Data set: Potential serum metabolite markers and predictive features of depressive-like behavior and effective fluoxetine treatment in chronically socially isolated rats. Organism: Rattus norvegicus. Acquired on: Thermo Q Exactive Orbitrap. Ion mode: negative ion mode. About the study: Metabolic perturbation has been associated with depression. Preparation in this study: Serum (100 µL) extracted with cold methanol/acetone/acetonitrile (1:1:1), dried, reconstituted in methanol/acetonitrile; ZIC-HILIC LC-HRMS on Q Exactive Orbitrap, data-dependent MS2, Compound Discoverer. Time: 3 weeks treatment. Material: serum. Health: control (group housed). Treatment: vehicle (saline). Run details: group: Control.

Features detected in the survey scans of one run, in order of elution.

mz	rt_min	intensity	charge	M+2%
429.9908	4.56	5.1e4	-	-
581.3330	4.56	4.1e4	-	-
60.0110	4.56	3.4e4	-	-
611.1109	4.56	3.0e4	-	-
441.0068	4.56	2.4e4	-	-
150.9925	4.56	1.1e4	-	-
98.9078	4.56	1.1e4	-	-
212.0112	4.61	1.2e5	-	-
267.0720	4.61	4.3e4	-	-
399.0504	4.61	4.0e4	-	-
548.1440	4.61	2.7e4	-	-
189.8588	4.61	2.3e4	-	-
212.0368	4.61	2.3e4	-	-
210.9945	4.61	2.1e4	-	-
718.5216	4.61	1.9e4	-	-
311.9273	4.61	1.9e4	-	-
389.0657	4.61	1.8e4	-	-
132.9014	4.61	1.6e4	-	-
354.0258	4.61	1.2e4	-	-
434.0772	4.61	1.2e4	-	-
291.9590	4.67	4.2e5	1	8
496.2735	4.67	4.1e5	1	-
442.0383	4.67	2.5e5	1	10
655.0484	4.67	2.2e5	1	17
132.0466	4.67	2.1e5	-	-
213.0021	4.67	1.7e5	-	-
709.2839	4.67	1.5e5	1	-
79.9568	4.67	1.4e5	-	-
162.8401	4.67	1.1e5	-	-
638.0218	4.67	7.0e4	1	-
388.0343	4.67	6.9e4	-	-
279.9894	4.67	5.3e4	-	-
276.0180	4.67	5.0e4	-	-
205.0720	4.67	4.9e4	-	-
491.0797	4.67	4.9e4	-	-
345.0549	4.67	3.9e4	-	-
164.8369	4.67	3.7e4	-	-
794.3434	4.67	2.7e4	-	-
398.9358	4.67	2.6e4	-	-
255.8219	4.67	2.0e4	-	-
310.1156	4.67	2.0e4	-	-
360.0393	4.67	1.9e4	-	-
179.8834	4.67	1.7e4	-	-
714.2730	4.67	1.7e4	-	-
80.9644	4.67	1.2e4	-	-
187.0490	4.67	9.4e3	-	-
229.9766	4.72	4.4e5	1	-
134.8959	4.72	2.9e5	-	-
79.9572	4.72	1.1e5	-	-
160.8429	4.72	1.1e5	-	-
136.8927	4.72	7.6e4	-	-
108.0467	4.72	7.4e4	-	-
445.0016	4.72	7.2e4	-	-
152.0363	4.72	6.2e4	-	-
80.9655	4.72	5.6e4	-	-
677.0303	4.72	5.4e4	1	-
212.0851	4.72	4.6e4	-	-
470.0695	4.72	3.9e4	-	-
211.9187	4.72	3.4e4	-	-
658.0114	4.72	3.3e4	-	-
135.8959	4.72	3.2e4	-	-
115.0162	4.72	2.7e4	-	-
242.0129	4.72	2.6e4	-	-
278.0699	4.72	2.6e4	-	-
327.0445	4.72	2.6e4	-	-
660.0038	4.72	2.5e4	-	-
211.9679	4.72	2.5e4	-	-
167.8376	4.72	2.4e4	-	-
150.0205	4.72	2.3e4	-	-
169.8349	4.72	2.2e4	-	-
542.1120	4.72	2.2e4	-	-
409.0234	4.72	2.1e4	-	-
442.9856	4.72	1.9e4	-	-
170.8341	4.72	1.7e4	-	-
498.1008	4.72	1.6e4	-	-
119.0400	4.72	1.4e4	-	-
259.9866	4.72	1.4e4	-	-
276.9841	4.72	1.2e4	-	-
143.8662	4.72	1.1e4	-	-
137.0368	4.77	4.6e5	1	-
112.9869	4.77	3.4e5	-	-
446.9936	4.77	3.2e5	1	7
350.0453	4.77	4.9e4	-	-
79.9549	4.77	3.1e4	-	-
462.9675	4.77	2.8e4	-	-
233.0475	4.77	2.0e4	-	-
106.9820	4.77	1.9e4	-	-
236.0570	4.77	1.4e4	-	-
203.0375	4.83	1.1e5	1	-
387.0503	4.83	9.2e4	1	-
299.0772	4.83	8.7e4	-	-
269.9607	4.83	5.0e4	-	-
93.0466	4.83	5.0e4	-	-
89.0345	4.83	3.2e4	-	-
466.9829	4.83	3.1e4	-	-
271.9575	4.83	1.8e4	-	-
239.0021	4.83	1.7e4	-	-
554.3149	4.83	1.3e4	-	-
218.0674	4.88	1.8e5	-	-
296.9796	4.88	1.0e5	-	-
246.9916	4.88	7.4e4	-	-
209.0673	4.88	6.8e4	-	-
206.0135	4.88	5.4e4	-	-
173.0575	4.88	5.3e4	-	-
294.1016	4.88	4.5e4	-	-
410.0160	4.88	2.5e4	-	-
201.0353	4.88	2.5e4	-	-
567.3173	4.88	2.2e4	-	-
293.1241	4.88	2.2e4	-	-
244.0285	4.88	2.2e4	-	-
531.1503	4.88	1.6e4	-	-
536.0800	4.88	1.3e4	-	-
146.0292	4.88	1.1e4	-	-
134.0484	4.94	2.5e5	-	-
130.0521	4.94	1.3e5	-	-
156.9643	4.94	4.5e4	-	-
158.0469	4.94	3.0e4	-	-
88.0410	4.94	1.3e4	-	-
165.0777	4.94	1.0e4	-	-
220.9767	4.99	5.4e4	-	-
259.0181	4.99	5.2e4	-	-
93.0100	4.99	4.3e4	-	-
115.0050	4.99	4.2e4	-	-
260.0020	4.99	2.6e4	-	-
94.0055	4.99	2.4e4	-	-
375.1940	4.99	2.2e4	-	-
277.0826	4.99	1.9e4	-	-
143.0724	4.99	1.6e4	-	-
146.9841	4.99	1.6e4	-	-
277.0738	4.99	1.4e4	-	-
201.8028	4.99	1.4e4	-	-
99.0097	4.99	1.3e4	-	-
345.1550	4.99	1.3e4	-	-
99.0461	4.99	1.2e4	-	-
204.0128	4.99	1.1e4	-	-
465.9880	4.99	1.1e4	-	-
197.0073	4.99	1.0e4	-	-
137.9062	4.99	9.1e3	-	-
135.0213	4.99	8.7e3	-	-
461.0971	4.99	8.4e3	-	-
230.9971	5.05	4.7e5	1	5
323.0706	5.05	1.5e5	-	-
176.0183	5.05	1.0e5	1	-
71.0139	5.05	9.8e4	-	-
146.9671	5.05	8.3e4	-	-
199.8056	5.05	7.3e4	-	-
63.7466	5.05	6.8e4	-	-
553.3014	5.05	6.7e4	1	-
239.0775	5.05	5.5e4	-	-
248.0774	5.05	4.2e4	-	-
386.0665	5.05	2.9e4	-	-
339.9592	5.05	2.9e4	-	-
252.9784	5.05	2.5e4	-	-
189.9978	5.05	2.5e4	-	-
156.0314	5.05	2.3e4	-	-
439.1609	5.05	2.3e4	-	-
162.0240	5.05	2.2e4	-	-
531.8529	5.05	2.0e4	-	-
258.9817	5.05	1.9e4	-	-
237.0621	5.05	1.4e4	-	-
118.0060	5.05	1.4e4	-	-
378.1590	5.05	1.4e4	-	-
109.0420	5.05	1.2e4	-	-
159.8704	5.05	8.6e3	-	-
185.0229	5.10	2.4e5	1	31
195.0516	5.10	1.6e5	1	-
149.0465	5.10	1.2e5	1	-
254.9711	5.10	1.1e5	-	-
188.0030	5.10	8.9e4	-	-
131.0361	5.10	6.1e4	-	-
255.0000	5.10	4.2e4	-	-
212.0417	5.10	3.8e4	-	-
263.0580	5.10	2.6e4	-	-
200.0029	5.10	2.4e4	-	-
305.0598	5.10	1.8e4	-	-
173.0074	5.10	9.6e3	-	-
232.0072	5.10	8.6e3	-	-
335.1096	5.16	2.0e5	1	-
569.1561	5.16	4.2e4	-	-
204.0518	5.16	4.1e4	-	-
93.0100	5.16	3.9e4	-	-
421.1103	5.16	3.5e4	-	-
245.0311	5.16	3.4e4	-	-
167.0359	5.16	2.5e4	-	-
123.0465	5.16	2.0e4	-	-
348.1120	5.16	2.0e4	-	-
255.0882	5.16	1.6e4	-	-
383.0807	5.16	1.6e4	-	-
325.0960	5.16	1.6e4	-	-
408.0481	5.16	1.3e4	-	-
351.1044	5.21	1.0e5	-	-
458.0875	5.21	9.2e4	-	-
145.0630	5.21	7.1e4	-	-
433.1576	5.21	7.0e4	-	-
272.0500	5.21	5.4e4	-	-
305.0335	5.21	3.9e4	-	-
365.1199	5.21	3.4e4	-	-
127.0526	5.21	3.3e4	-	-
169.0628	5.21	2.6e4	-	-
188.0703	5.21	2.3e4	-	-
155.0473	5.21	2.2e4	-	-
143.0837	5.21	2.2e4	-	-
230.0671	5.21	1.7e4	-	-
112.0417	5.21	1.5e4	-	-
232.0830	5.21	1.3e4	-	-
175.0175	5.21	1.2e4	-	-
322.0962	5.21	1.2e4	-	-
245.1143	5.27	4.5e5	1	-
157.0283	5.27	3.3e5	-	-
219.0685	5.27	1.9e5	1	-
167.0570	5.27	1.7e5	-	-
250.0682	5.27	1.4e5	-	-
159.0253	5.27	1.1e5	-	-
235.0635	5.27	1.0e5	-	-
132.0314	5.27	8.9e4	-	-
265.0828	5.27	8.1e4	-	-
125.0732	5.27	5.6e4	-	-
308.1097	5.27	4.7e4	-	-
92.9286	5.27	4.6e4	-	-
218.0722	5.27	4.4e4	-	-
211.0829	5.27	3.8e4	-	-
223.0496	5.27	3.7e4	-	-
438.1269	5.27	3.1e4	-	-
421.1362	5.27	2.9e4	-	-
190.0728	5.27	2.7e4	-	-
339.0544	5.27	2.6e4	-	-
234.0669	5.27	2.4e4	-	-
269.1142	5.27	2.2e4	-	-
249.0793	5.27	2.2e4	-	-
262.0754	5.27	2.1e4	-	-
236.0605	5.27	2.1e4	-	-
162.9791	5.27	2.1e4	-	-
225.0467	5.27	2.0e4	-	-
153.0205	5.27	1.9e4	-	-
281.0906	5.27	1.8e4	-	-
61.9898	5.27	1.4e4	-	-
417.1766	5.27	1.4e4	-	-
90.0195	5.27	1.2e4	-	-
472.0789	5.27	1.2e4	-	-
241.9770	5.27	1.1e4	-	-
185.0133	5.33	5.1e5	1	4
116.9085	5.33	2.0e5	-	-
119.9482	5.33	7.4e4	-	-
411.1079	5.33	6.8e4	-	-
145.0517	5.33	4.3e4	-	-
234.0080	5.33	3.8e4	-	-
186.0416	5.33	3.8e4	-	-
94.9258	5.33	3.0e4	-	-
121.9453	5.33	2.5e4	-	-
194.9612	5.33	2.0e4	-	-
263.0773	5.33	1.9e4	-	-
413.1051	5.33	1.6e4	-	-
221.9032	5.33	1.4e4	-	-
361.9802	5.33	1.3e4	-	-
154.9957	5.33	1.3e4	-	-
193.0361	5.33	1.3e4	-	-
286.0390	5.33	1.2e4	-	-
129.0400	5.33	1.1e4	-	-
124.0163	5.33	9.2e3	-	-
456.0716	5.38	7.3e4	-	-
206.0498	5.38	2.5e4	-	-
539.2857	5.38	2.3e4	-	-
123.0101	5.38	2.1e4	-	-
323.0595	5.38	2.0e4	-	-
204.9449	5.38	1.1e4	-	-
176.9945	5.38	1.1e4	-	-
269.9480	5.38	8.2e3	-	-
197.0461	5.44	9.0e4	-	-
431.1421	5.44	5.7e4	-	-
429.0819	5.44	4.9e4	-	-
337.0387	5.44	4.8e4	1	-
307.9693	5.44	3.4e4	-	-
341.0794	5.44	2.7e4	-	-
357.0744	5.44	2.6e4	-	-
182.0230	5.44	2.5e4	-	-
141.8691	5.44	2.2e4	-	-
343.1396	5.44	1.9e4	-	-
120.9978	5.44	1.7e4	-	-
297.1531	5.44	1.6e4	-	-
418.1107	5.44	1.5e4	-	-
145.9248	5.44	1.4e4	-	-
145.0419	5.44	1.1e4	-	-
230.1148	5.49	3.4e5	1	-
331.0782	5.49	2.8e5	-	-
472.0663	5.49	2.5e5	1	-
89.0279	5.49	2.1e5	-	-
419.0944	5.49	1.8e5	1	-
363.1045	5.49	1.6e5	1	-
200.0571	5.49	1.5e5	-	-
375.1296	5.49	1.4e5	1	-
195.8114	5.49	1.2e5	-	-
521.0716	5.49	1.1e5	-	-
160.8430	5.49	1.1e5	-	-
523.1080	5.49	9.4e4	-	-
148.0415	5.49	7.4e4	-	-
367.0452	5.49	5.7e4	-	-
280.9504	5.49	4.1e4	-	-
365.0661	5.49	3.8e4	-	-
293.1101	5.49	3.5e4	-	-
280.0361	5.49	3.4e4	-	-
164.8370	5.49	3.3e4	-	-
187.8618	5.49	3.3e4	-	-
525.1050	5.49	3.1e4	-	-
102.9579	5.49	2.9e4	-	-
408.9604	5.49	2.8e4	-	-
291.0983	5.49	2.7e4	-	-
391.0993	5.49	2.6e4	-	-
124.0416	5.49	2.5e4	-	-
294.0652	5.49	2.5e4	-	-
372.1048	5.49	2.4e4	-	-
509.2171	5.49	2.1e4	-	-
353.0337	5.49	2.1e4	-	-
581.1078	5.49	1.9e4	-	-
69.7611	5.49	1.9e4	-	-
255.8222	5.49	1.8e4	-	-
187.1096	5.49	1.8e4	-	-
257.8195	5.49	1.6e4	-	-
266.0912	5.49	1.4e4	-	-
194.0828	5.49	1.4e4	-	-
353.2001	5.49	1.2e4	-	-
164.9759	5.49	1.2e4	-	-
143.8662	5.49	1.2e4	-	-
122.8996	5.49	1.1e4	-	-
168.8371	5.49	1.1e4	-	-
127.8715	5.49	1.0e4	-	-
326.1876	5.49	9.6e3	-	-
111.0214	5.55	3.2e5	1	-
110.0261	5.55	2.4e5	-	-
66.0097	5.55	1.4e5	-	-
487.1317	5.55	1.4e5	-	-
140.0365	5.55	1.1e5	-	-
406.9631	5.55	1.0e5	-	-
152.0363	5.55	9.9e4	-	-
404.9664	5.55	9.7e4	-	-
122.0261	5.55	7.5e4	-	-
244.0595	5.55	6.3e4	-	-
371.0054	5.55	5.1e4	-	-
279.0230	5.55	4.4e4	-	-
474.1839	5.55	4.1e4	-	-
311.0497	5.55	3.7e4	-	-
357.0555	5.55	3.6e4	-	-
123.9722	5.55	2.9e4	-	-
79.9567	5.55	2.7e4	-	-
60.7666	5.55	2.5e4	-	-
82.0302	5.55	2.5e4	-	-
297.9557	5.55	2.5e4	-	-
468.9726	5.55	2.4e4	-	-
159.0672	5.55	2.4e4	-	-
480.1258	5.55	2.2e4	-	-
195.0339	5.55	2.0e4	-	-
153.0316	5.55	1.9e4	-	-
402.1157	5.55	1.7e4	-	-
201.8027	5.55	1.2e4	-	-
171.0672	5.55	1.1e4	-	-
424.1030	5.60	2.0e5	1	-
475.0661	5.60	1.1e5	-	-
318.0206	5.60	7.9e4	-	-
505.0769	5.60	5.7e4	-	-
244.0285	5.60	4.4e4	-	-
583.2546	5.60	3.9e4	-	-
485.9777	5.60	3.4e4	-	-
397.0665	5.60	3.3e4	-	-
320.0175	5.60	3.2e4	-	-
151.0411	5.60	2.8e4	-	-
126.0209	5.60	2.6e4	-	-
758.3544	5.60	2.6e4	-	-
569.2537	5.60	2.6e4	-	-
469.0014	5.60	1.6e4	-	-
595.3850	5.60	1.3e4	-	-
181.0516	5.60	1.2e4	-	-
191.0107	5.60	9.6e3	-	-
303.2328	5.60	8.3e3	-	-
261.0072	5.66	3.6e5	1	4
86.0001	5.66	3.4e5	-	-
536.2092	5.66	1.6e5	1	-
269.0666	5.66	1.2e5	1	-
246.9918	5.66	1.1e5	-	-
173.0101	5.66	1.1e5	-	-
481.0014	5.66	1.0e5	-	-
135.9722	5.66	9.1e4	-	-
152.9987	5.66	7.4e4	-	-
89.0474	5.66	6.1e4	-	-
472.0010	5.66	5.5e4	-	-
324.9747	5.66	5.0e4	-	-
150.0240	5.66	4.3e4	-	-
159.0338	5.66	4.2e4	-	-
93.0101	5.66	3.9e4	-	-
525.2698	5.66	3.6e4	-	-
570.1940	5.66	3.1e4	-	-
554.3153	5.66	2.7e4	-	-
85.0299	5.66	2.4e4	-	-
69.0094	5.66	2.1e4	-	-
60.0004	5.66	1.9e4	-	-
111.0102	5.66	1.4e4	-	-
89.0071	5.66	1.3e4	-	-
158.0469	5.71	8.1e4	-	-
188.9871	5.71	4.4e4	-	-
755.2900	5.71	4.4e4	-	-
502.9834	5.71	3.4e4	-	-
516.1389	5.71	2.8e4	-	-
